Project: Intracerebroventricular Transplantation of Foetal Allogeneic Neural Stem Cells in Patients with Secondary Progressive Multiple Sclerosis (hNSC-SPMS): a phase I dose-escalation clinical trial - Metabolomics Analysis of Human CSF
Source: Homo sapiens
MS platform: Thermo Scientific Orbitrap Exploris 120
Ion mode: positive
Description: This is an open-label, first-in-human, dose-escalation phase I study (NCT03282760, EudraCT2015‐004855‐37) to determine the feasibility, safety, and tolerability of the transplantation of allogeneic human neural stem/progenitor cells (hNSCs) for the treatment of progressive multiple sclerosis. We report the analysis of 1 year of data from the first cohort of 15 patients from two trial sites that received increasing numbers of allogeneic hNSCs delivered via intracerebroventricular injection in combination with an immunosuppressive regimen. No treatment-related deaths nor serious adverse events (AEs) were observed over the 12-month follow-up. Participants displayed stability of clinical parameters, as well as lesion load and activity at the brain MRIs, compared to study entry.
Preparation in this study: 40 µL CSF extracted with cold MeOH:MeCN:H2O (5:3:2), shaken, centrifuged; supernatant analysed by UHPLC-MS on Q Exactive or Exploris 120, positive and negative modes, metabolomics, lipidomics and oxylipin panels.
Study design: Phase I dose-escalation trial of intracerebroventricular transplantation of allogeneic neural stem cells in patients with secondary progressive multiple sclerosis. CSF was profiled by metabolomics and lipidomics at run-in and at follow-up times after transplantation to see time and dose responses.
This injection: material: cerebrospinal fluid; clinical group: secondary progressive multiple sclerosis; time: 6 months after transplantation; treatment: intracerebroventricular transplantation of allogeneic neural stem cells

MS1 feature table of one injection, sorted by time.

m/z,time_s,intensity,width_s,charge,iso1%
595.1559,232,1.7e5,11,-,-
631.1924,232,1.1e5,3,-,-
83.0605,233,2.3e5,14,-,-
166.9907,233,2.0e5,7,-,-
165.9941,233,1.4e5,6,-,-
862.8528,233,1.1e5,2,-,-
116.5168,233,8.5e4,2,-,-
834.7932,233,4.6e5,1,1,48
318.8867,233,3.5e5,4,-,-
193.9891,233,2.4e5,4,-,-
890.5133,234,3.9e5,3,-,-
890.6457,234,2.8e5,1,-,-
953.9780,234,2.3e5,7,-,-
786.9836,234,1.9e5,3,-,-
890.7117,234,1.6e5,2,-,-
70.0126,234,1.1e5,6,-,-
131.9298,234,2.3e5,3,-,-
131.0350,234,2.0e5,1,-,-
891.3124,234,1.9e5,2,-,-
954.1918,234,1.8e5,3,-,-
785.8071,234,1.5e5,4,-,-
213.9829,234,1.4e5,3,-,-
180.9506,234,1.1e5,2,-,-
174.9534,234,4.7e5,3,-,-
891.5793,234,4.1e5,2,-,-
891.7810,234,4.0e5,2,-,-
955.1189,234,3.2e5,2,-,-
891.3800,234,2.7e5,2,-,-
836.1679,234,1.7e5,2,-,-
835.0447,234,1.7e5,6,-,-
203.0810,234,1.6e5,2,-,-
835.1068,234,1.5e5,4,-,-
170.9610,234,1.1e5,2,-,-
954.0492,234,2.5e5,2,-,-
786.8654,234,2.0e5,4,-,-
786.9247,234,2.0e5,4,-,-
785.7459,234,1.9e5,2,-,-
743.2086,234,1.9e5,2,-,-
954.9058,234,1.4e5,2,-,-
203.0855,234,8.1e4,2,-,-
955.2634,235,3.1e5,3,-,-
955.0482,235,2.9e5,3,-,-
835.7320,235,2.8e5,3,-,-
890.8481,235,2.8e5,2,-,-
786.7481,235,1.9e5,6,-,-
247.4678,235,1.7e5,7,-,-
953.7630,235,1.4e5,5,-,-
891.4460,235,4.0e5,3,-,-
891.7137,235,3.3e5,4,-,-
891.6466,235,3.2e5,4,-,-
834.8566,235,2.0e5,3,-,-
892.0463,235,1.9e5,3,-,-
785.8656,235,1.7e5,3,-,-
241.8839,235,8.1e4,4,-,-
835.9819,235,4.0e5,2,-,-
954.9773,235,3.7e5,2,-,-
835.9196,235,3.1e5,4,-,-
835.8561,235,3.0e5,3,-,-
890.3793,235,2.8e5,2,-,-
282.9104,235,2.6e5,4,-,-
743.0394,235,1.1e5,3,-,-
786.8070,235,2.7e5,4,-,-
890.2458,235,1.4e5,3,-,-
83.5359,235,1.3e5,6,-,-
104.0083,235,9.5e4,3,-,-
891.5131,236,3.9e5,3,-,-
836.0440,236,3.0e5,6,-,-
536.1657,236,1.1e5,12,-,-
955.1915,236,3.1e5,4,-,-
742.9848,236,1.2e5,3,-,-
787.0411,236,1.1e5,2,-,-
610.1846,236,9.2e4,6,-,-
119.5157,236,9.1e4,2,-,-
890.5805,236,2.2e5,5,-,-
954.1215,236,2.1e5,5,-,-
890.1779,236,1.7e5,2,-,-
91.0087,236,8.7e4,4,-,-
133.9747,236,6.9e4,9,-,-
836.1057,237,3.1e5,1,-,-
955.4067,237,2.4e5,5,-,-
834.8559,237,1.3e5,1,-,-
190.0714,237,1.1e5,17,-,-
285.8936,237,7.0e4,2,-,-
140.0683,237,1.9e5,21,-,-
890.6481,237,1.9e5,3,-,-
890.3798,237,1.7e5,2,-,-
199.0294,237,1.3e5,17,-,-
954.2636,237,1.1e5,2,-,-
141.9950,237,7.3e4,2,-,-
636.1488,237,6.7e4,3,-,-
785.9229,237,1.3e5,3,-,-
830.3542,237,1.1e5,3,-,-
103.0089,237,6.9e4,10,-,-
94.5468,238,9.8e4,9,-,-
786.6900,238,1.3e5,2,-,-
786.0420,238,1.1e5,3,-,-
948.9035,238,8.5e4,2,-,-
297.0370,238,6.5e4,1,-,-
127.9722,238,6.2e4,6,-,-
213.9829,238,6.1e4,1,-,-
